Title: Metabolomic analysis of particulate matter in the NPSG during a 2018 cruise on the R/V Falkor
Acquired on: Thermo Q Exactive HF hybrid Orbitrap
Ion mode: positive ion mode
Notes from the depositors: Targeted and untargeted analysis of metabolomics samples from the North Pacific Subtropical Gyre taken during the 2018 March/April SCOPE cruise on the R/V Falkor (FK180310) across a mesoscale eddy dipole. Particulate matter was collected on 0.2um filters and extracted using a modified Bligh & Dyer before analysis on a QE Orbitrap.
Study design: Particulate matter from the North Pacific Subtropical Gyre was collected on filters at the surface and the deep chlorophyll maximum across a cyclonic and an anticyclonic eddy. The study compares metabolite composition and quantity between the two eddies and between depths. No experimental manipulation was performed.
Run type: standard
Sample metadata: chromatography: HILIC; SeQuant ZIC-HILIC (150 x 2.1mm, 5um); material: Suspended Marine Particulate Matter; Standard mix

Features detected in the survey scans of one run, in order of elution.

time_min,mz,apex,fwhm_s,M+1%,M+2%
13.58,217.006,3.8e4,19,-,-
13.63,104.908,5.6e4,176,-,-
13.63,115.095,3.8e4,26,-,-
13.67,64.016,4.1e4,28,-,-
13.69,76.076,3.2e5,23,-,-
13.69,127.075,1.1e5,4,-,-
13.69,95.050,8.7e4,8,-,-
13.69,203.150,6.0e4,17,-,-
13.69,156.102,5.1e4,328,-,-
13.69,411.989,4.0e4,11,-,-
13.70,85.065,3.9e4,92,-,-
13.70,253.965,3.8e4,15,-,-
13.70,73.065,3.8e4,18,-,-
13.75,179.143,4.4e4,29,-,-
13.76,95.049,8.3e4,5,-,-
13.78,282.970,6.5e4,4,-,-
13.81,165.064,4.8e4,13,-,-
13.81,239.164,4.0e4,35,-,-
13.82,258.955,1.5e5,41,-,-
13.82,285.005,8.9e4,36,-,-
13.82,286.001,8.4e4,39,-,-
13.82,95.049,8.0e4,4,-,-
13.82,350.964,7.5e4,41,-,-
13.82,286.967,4.5e4,5,-,-
13.82,327.993,4.1e4,7,-,-
13.82,178.123,3.8e4,15,-,-
13.84,364.962,5.4e4,20,-,-
13.84,226.976,5.4e4,7,-,-
13.84,499.824,4.5e4,5,-,-
13.84,164.107,4.1e4,73,-,-
13.85,348.967,2.2e5,40,-,-
13.85,136.062,1.3e5,31,-,-
13.85,322.934,1.0e5,20,-,-
13.85,379.938,7.2e4,28,-,-
13.85,162.971,4.8e4,24,-,-
13.85,261.997,4.4e4,21,-,-
13.87,384.934,3.5e5,26,37,39
13.87,236.985,2.9e5,24,-,-
13.87,227.128,2.6e5,169,15,-
13.87,511.895,1.2e5,17,35,51
13.87,407.936,9.8e4,15,-,-
13.87,220.024,9.6e4,20,-,-
13.87,700.861,8.6e4,16,-,-
13.87,461.928,7.8e4,15,-,-
13.87,477.905,7.0e4,20,-,-
13.87,206.990,6.7e4,24,-,-
13.87,570.833,5.4e4,15,-,-
13.87,96.081,4.5e4,452,-,-
13.87,512.843,4.2e4,14,-,-
13.87,228.232,3.9e4,12,-,-
13.88,251.991,3.5e5,46,-,-
13.88,333.968,2.4e5,16,-,-
13.88,250.017,2.0e5,14,-,-
13.88,696.914,1.9e5,11,-,-
13.88,292.014,1.9e5,34,-,-
13.88,470.883,1.8e5,20,-,-
13.88,812.904,1.6e5,12,-,-
13.88,241.004,1.3e5,33,-,-
13.88,95.049,9.1e4,4,-,-
13.88,483.899,9.0e4,11,-,-
13.88,480.005,8.9e4,11,-,-
13.88,450.896,8.7e4,16,-,-
13.88,609.863,8.3e4,17,-,-
13.88,709.994,7.9e4,7,-,-
13.88,584.913,7.4e4,14,-,-
13.88,269.926,7.3e4,16,-,-
13.88,498.863,6.5e4,17,-,-
13.88,205.993,5.6e4,15,-,-
13.88,134.027,5.5e4,10,-,-
13.88,295.988,5.3e4,14,-,-
13.88,575.977,4.9e4,5,-,-
13.88,338.911,4.4e4,24,-,-
13.88,172.133,4.2e4,115,-,-
13.88,163.112,4.1e4,85,-,-
13.90,822.991,1.4e5,10,-,-
13.90,252.976,1.4e5,15,-,-
13.90,468.921,1.3e5,13,-,-
13.90,510.846,1.2e5,17,-,-
13.90,365.011,9.0e4,13,-,-
13.90,702.856,6.0e4,14,-,-
13.90,423.899,5.5e4,21,-,-
13.90,685.827,4.6e4,5,-,-
13.91,94.546,3.5e5,107,-,-
13.91,135.024,3.3e5,14,-,-
13.91,711.891,1.1e5,12,-,-
13.91,182.045,6.2e4,34,-,-
13.91,482.965,4.7e4,5,-,-
13.93,103.051,8.6e4,24,-,-
13.93,254.961,7.7e4,15,-,-
13.93,683.830,7.0e4,19,-,-
13.93,395.951,5.6e4,11,-,-
13.93,253.965,5.2e4,12,-,-
13.93,249.020,4.5e4,7,-,-
13.93,227.271,3.8e4,6,-,-
13.94,367.959,3.5e5,14,14,19
13.94,448.899,3.3e5,14,-,-
13.94,137.983,3.1e5,18,-,-
13.94,707.997,2.9e5,10,15,-
13.94,293.991,2.5e5,15,-,-
13.94,810.908,2.5e5,14,27,-
13.94,596.897,1.8e5,14,-,-
13.94,91.543,1.2e5,20,-,-
13.94,568.836,1.1e5,19,-,-
13.94,178.997,8.2e4,16,-,-
13.94,295.976,8.1e4,16,-,-
13.94,232.991,7.5e4,10,-,-
13.94,279.961,6.9e4,18,-,-
13.94,134.025,6.7e4,11,-,-
13.94,269.138,6.2e4,137,-,-
13.94,584.813,5.9e4,12,-,-
13.94,815.853,5.4e4,7,-,-
13.94,699.808,5.1e4,12,-,-
13.94,464.877,4.9e4,11,-,-
13.94,102.055,4.5e4,7,-,-
13.94,228.123,4.5e4,39,-,-
13.94,143.107,4.0e4,90,-,-
13.96,469.918,1.4e5,14,-,-
13.96,296.972,1.3e5,15,-,-
13.96,594.999,9.6e4,9,-,-
13.96,472.878,6.1e4,20,-,-
13.96,135.032,5.7e4,10,-,-
13.96,251.916,4.6e4,15,-,-
13.96,310.952,4.5e4,14,-,-
13.97,396.914,1.3e5,21,-,-
13.97,368.905,9.2e4,14,-,-
13.97,294.938,9.1e4,17,-,-
13.97,354.925,7.1e4,10,-,-
13.97,235.950,6.7e4,15,-,-
13.97,585.863,6.4e4,16,-,-
13.97,400.912,6.0e4,21,-,-
13.97,280.958,5.9e4,18,-,-
13.97,209.154,4.6e4,210,-,-
13.97,611.860,4.3e4,13,-,-
13.97,266.007,4.2e4,13,-,-
13.97,136.112,4.1e4,238,-,-
13.99,339.345,3.1e5,90,-,-
13.99,276.196,2.6e5,329,19,-
13.99,177.948,2.5e5,25,-,-
13.99,422.898,2.4e5,20,-,-
13.99,195.959,2.3e5,24,-,-
13.99,213.099,1.5e5,32,-,-
13.99,111.039,1.5e5,21,-,-
13.99,692.105,1.3e5,13,-,-
13.99,251.985,1.2e5,35,-,-
13.99,197.992,1.2e5,25,-,-
13.99,167.071,8.1e4,34,-,-
13.99,198.040,7.0e4,34,-,-
13.99,313.143,6.8e4,569,-,-
13.99,270.975,6.5e4,12,-,-
13.99,152.057,6.0e4,27,-,-
13.99,137.060,5.6e4,18,-,-
13.99,205.998,5.0e4,27,-,-
13.99,342.941,5.0e4,7,-,-
13.99,183.138,4.7e4,356,-,-
13.99,348.070,4.5e4,11,-,-
13.99,247.167,4.5e4,5,-,-
13.99,123.092,4.3e4,12,-,-
13.99,225.148,4.1e4,7,-,-
14.00,340.944,1.2e5,26,-,-
14.00,436.879,9.8e4,20,-,-
14.00,95.049,9.7e4,6,-,-
14.00,583.916,6.4e4,14,-,-
14.00,312.971,5.4e4,15,-,-
14.00,98.985,5.4e4,32,-,-
14.00,273.133,4.8e4,82,-,-
14.00,95.546,4.6e4,13,-,-
14.00,395.677,4.6e4,5,-,-
14.00,172.097,4.2e4,10,-,-
14.03,353.997,8.6e4,14,-,-
14.03,299.930,5.3e4,23,-,-
14.03,191.107,4.9e4,10,-,-
14.03,152.082,4.7e4,97,-,-
14.03,177.091,4.2e4,18,-,-
14.03,499.824,4.2e4,7,-,-
14.05,363.960,1.6e5,26,-,-
14.05,210.061,1.2e5,13,-,-
14.05,322.946,9.3e4,24,-,-
14.05,226.180,6.6e4,397,-,-
14.05,365.957,6.0e4,24,-,-
14.05,346.055,5.4e4,14,-,-
14.06,284.003,2.8e5,40,-,-
14.06,260.988,1.3e5,38,-,-
14.06,193.142,7.2e4,509,-,-
14.06,253.143,6.3e4,201,-,-
14.06,261.005,6.1e4,25,-,-
14.06,244.154,4.7e4,283,-,-
14.06,247.025,4.6e4,8,-,-
14.06,136.076,4.3e4,5,-,-
14.06,341.196,4.2e4,6,-,-
14.08,163.968,5.1e4,25,-,-
14.09,73.065,4.3e4,13,-,-
14.11,165.064,6.2e4,17,-,-
14.11,226.976,5.2e4,32,-,-
14.11,135.102,4.5e4,280,-,-
14.12,224.979,2.9e5,43,-,-
14.12,299.981,9.6e4,34,-,-
14.12,281.920,8.4e4,35,-,-
14.12,243.978,8.3e4,40,-,-
14.12,297.057,8.0e4,16,-,-
14.12,258.134,4.5e4,15,-,-
14.12,245.138,4.5e4,57,-,-
14.12,228.232,4.1e4,105,-,-
14.17,304.977,8.8e4,39,-,-
14.17,234.185,7.7e4,11,-,-
14.17,349.968,7.0e4,38,-,-
14.17,327.993,5.6e4,25,-,-
14.17,262.985,4.2e4,15,-,-
14.17,614.161,3.8e4,13,-,-
14.17,229.107,3.8e4,16,-,-
14.19,307.083,1.5e5,17,-,-
14.19,283.283,1.1e5,52,-,-
14.19,256.030,8.4e4,35,-,-
14.19,284.295,6.6e4,66,-,-
14.19,201.963,5.9e4,27,-,-
14.19,301.165,5.4e4,86,-,-
14.19,336.326,5.3e4,117,-,-
14.19,195.088,5.0e4,107,-,-
14.19,241.155,5.0e4,100,-,-
14.19,83.050,4.3e4,11,-,-
14.19,299.149,4.3e4,31,-,-
14.19,266.007,4.2e4,6,-,-
14.19,165.127,4.1e4,14,-,-
14.19,113.096,3.8e4,10,-,-
14.20,244.975,9.9e4,39,-,-
14.20,285.029,5.1e4,17,-,-
14.20,105.066,3.9e4,13,-,-
14.20,178.123,3.8e4,11,-,-
14.20,269.175,3.8e4,16,-,-
14.22,613.159,1.7e5,21,-,-
14.22,95.050,1.0e5,10,-,-
14.22,285.170,6.7e4,110,-,-
14.22,161.096,5.7e4,104,-,-
14.22,122.968,5.5e4,11,-,-
14.22,112.062,4.9e4,24,-,-
14.22,225.148,4.5e4,28,-,-
14.22,499.824,3.9e4,8,-,-
14.23,123.112,4.6e4,9,-,-
14.23,164.107,4.3e4,95,-,-
14.23,98.069,3.9e4,51,-,-
14.25,85.065,4.0e4,16,-,-
14.26,286.967,5.8e4,26,-,-
14.26,123.092,4.8e4,100,-,-
14.26,473.958,4.7e4,9,-,-
14.26,115.087,4.1e4,17,-,-
14.28,242.977,3.1e5,41,-,-
14.28,269.035,1.3e5,368,-,-
14.28,283.154,6.7e4,42,-,-
14.28,256.263,6.6e4,46,-,-
14.28,199.133,5.1e4,147,-,-
14.28,113.096,4.7e4,55,-,-
14.28,179.143,4.6e4,17,-,-
14.28,137.060,4.6e4,67,-,-
14.28,146.081,4.3e4,29,-,-
14.29,127.075,1.4e5,46,-,-
14.29,95.050,9.9e4,8,-,-
14.29,151.148,5.7e4,87,-,-
14.29,244.191,4.7e4,26,-,-
14.29,376.233,4.7e4,203,-,-
14.29,172.097,4.7e4,72,-,-
14.29,152.107,4.5e4,17,-,-
14.29,320.170,4.5e4,6,-,-
14.31,310.310,8.0e4,45,-,-
14.31,150.027,4.7e4,29,-,-
14.31,163.112,4.5e4,231,-,-
14.31,149.132,4.5e4,5,-,-
14.31,224.037,4.2e4,28,-,-
14.31,185.154,4.2e4,5,-,-
14.31,302.160,3.8e4,24,-,-
14.32,276.181,5.3e4,255,-,-
14.32,332.207,4.1e4,45,-,-
14.32,98.978,3.8e4,8,-,-
14.34,83.039,4.2e4,7,-,-
14.35,468.904,5.1e4,14,-,-
14.35,111.067,4.7e4,250,-,-
14.35,282.970,4.6e4,18,-,-
14.35,180.102,4.3e4,9,-,-
14.35,344.916,4.1e4,6,-,-
14.38,94.546,2.8e5,15,-,-
14.40,172.133,4.7e4,386,-,-
14.41,241.943,5.9e4,13,-,-
14.41,157.170,4.2e4,23,-,-
14.46,95.050,1.0e5,20,-,-
14.46,138.028,5.6e4,42,-,-
14.46,341.994,4.2e4,10,-,-
14.46,290.269,3.9e4,51,-,-
14.51,195.025,1.5e5,25,-,-
14.51,84.064,4.1e4,66,-,-
14.52,143.011,5.9e4,33,-,-
14.55,226.021,1.4e5,348,-,-
14.55,199.006,8.6e4,132,-,-
14.55,104.082,7.0e4,90,-,-
14.55,273.003,6.3e4,10,-,-
14.55,165.113,4.9e4,149,-,-
14.55,253.016,4.4e4,16,-,-
14.57,142.048,3.8e4,8,-,-
14.58,127.075,1.3e5,17,-,-
14.60,171.959,4.9e4,140,-,-
14.60,177.091,4.8e4,52,-,-
14.63,174.113,4.9e4,208,-,-
14.63,64.016,3.9e4,26,-,-
14.64,314.001,1.4e5,298,-,-
14.66,241.019,1.9e5,280,-,-
14.66,184.029,8.9e4,135,-,-
14.66,101.985,7.3e4,419,-,-
14.66,220.647,6.1e4,21,-,-
14.66,308.990,5.2e4,137,-,-
14.66,126.035,4.4e4,30,-,-
14.66,143.067,4.3e4,118,-,-
14.66,137.056,3.9e4,49,-,-
14.67,120.973,4.9e4,16,-,-
14.69,178.123,4.1e4,22,-,-
14.69,228.123,3.8e4,16,-,-
14.71,165.064,5.7e4,50,-,-
14.71,173.081,5.7e4,121,-,-
14.71,199.133,4.4e4,90,-,-
14.72,136.076,3.8e4,9,-,-
14.74,242.020,5.7e4,152,-,-
14.75,190.157,1.5e5,17,-,-
14.75,229.107,4.1e4,41,-,-
14.75,167.123,3.8e4,5,-,-
14.77,95.050,9.4e4,13,-,-
14.78,84.081,3.1e5,17,-,-
14.78,105.954,7.1e4,119,-,-
14.78,364.233,5.0e4,121,-,-
14.80,141.005,1.4e5,327,-,-
14.80,233.149,1.1e5,17,-,-
14.80,191.164,6.9e4,24,-,-
14.80,294.191,4.1e4,21,-,-
14.81,144.138,1.1e5,19,-,-
14.81,367.094,6.4e4,44,-,-
14.81,180.102,4.7e4,49,-,-
14.84,179.143,4.4e4,58,-,-
14.84,160.097,4.4e4,100,-,-
14.86,83.039,4.6e4,48,-,-
14.86,285.030,4.0e4,147,-,-
14.87,87.092,1.5e5,195,-,-
14.87,173.992,1.1e5,352,-,-
14.87,324.202,5.8e4,190,-,-
14.87,197.995,4.5e4,232,-,-
14.87,115.095,4.2e4,34,-,-
14.87,245.138,4.2e4,40,-,-
14.87,346.222,4.0e4,31,-,-
14.89,352.980,5.9e4,126,-,-
14.89,273.133,4.1e4,59,-,-
14.89,249.185,4.0e4,13,-,-
14.90,116.989,1.2e5,16,-,-
14.90,98.978,6.4e4,37,-,-
14.90,100.040,3.9e4,14,-,-
14.92,147.117,3.8e4,38,-,-
14.93,127.075,1.4e5,13,-,-
14.93,220.118,4.1e4,67,-,-
14.93,217.006,4.0e4,56,-,-
14.93,302.160,3.8e4,27,-,-
14.99,166.098,5.2e4,64,-,-
14.99,122.547,4.5e4,14,-,-
15.01,94.546,2.9e5,42,-,-
15.01,234.185,6.0e4,16,-,-
15.01,290.196,3.8e4,113,-,-
15.03,140.082,5.4e4,195,-,-
15.06,187.108,6.4e4,39,-,-
15.07,123.055,2.2e5,144,-,-
15.07,142.002,1.8e5,303,-,-
15.07,159.016,1.5e5,398,-,-
15.07,103.956,1.4e5,623,-,-
15.07,121.065,4.7e4,410,-,-
15.07,290.269,4.0e4,31,-,-
15.09,114.956,1.8e5,68,-,-
15.09,190.956,1.2e5,295,-,-
15.09,132.966,1.2e5,49,-,-
15.09,255.098,8.0e4,30,-,-
15.09,350.217,5.1e4,269,-,-
15.09,143.154,4.0e4,39,-,-
15.09,112.062,3.8e4,6,-,-
15.12,103.087,5.0e4,99,-,-
15.12,85.077,4.8e4,70,-,-
15.13,143.070,5.4e4,101,-,-
15.13,142.086,4.0e4,25,-,-
15.13,165.127,3.9e4,49,-,-
15.15,227.018,1.7e5,313,-,-
15.15,127.075,1.4e5,31,-,-
15.15,309.041,7.8e4,71,-,-
15.15,119.090,6.2e4,599,-,-
15.15,150.091,4.9e4,90,-,-
15.15,112.087,3.9e4,93,-,-
15.16,95.050,1.1e5,8,-,-
15.16,85.065,4.6e4,305,-,-
15.16,152.057,3.9e4,30,-,-
15.19,94.546,2.4e5,12,-,-
15.19,133.097,5.7e4,22,-,-
15.19,169.134,4.0e4,86,-,-
15.21,202.997,2.3e5,6,-,-
15.24,128.082,3.9e4,16,-,-
15.25,168.596,6.5e4,20,-,-
15.25,115.087,5.5e4,152,-,-
15.28,94.546,2.7e5,58,-,-
15.30,95.050,9.3e4,26,-,-
15.30,247.166,7.9e4,73,-,-
15.30,98.995,6.7e4,421,-,-
15.36,180.102,3.9e4,170,-,-
15.38,329.964,3.9e4,32,-,-
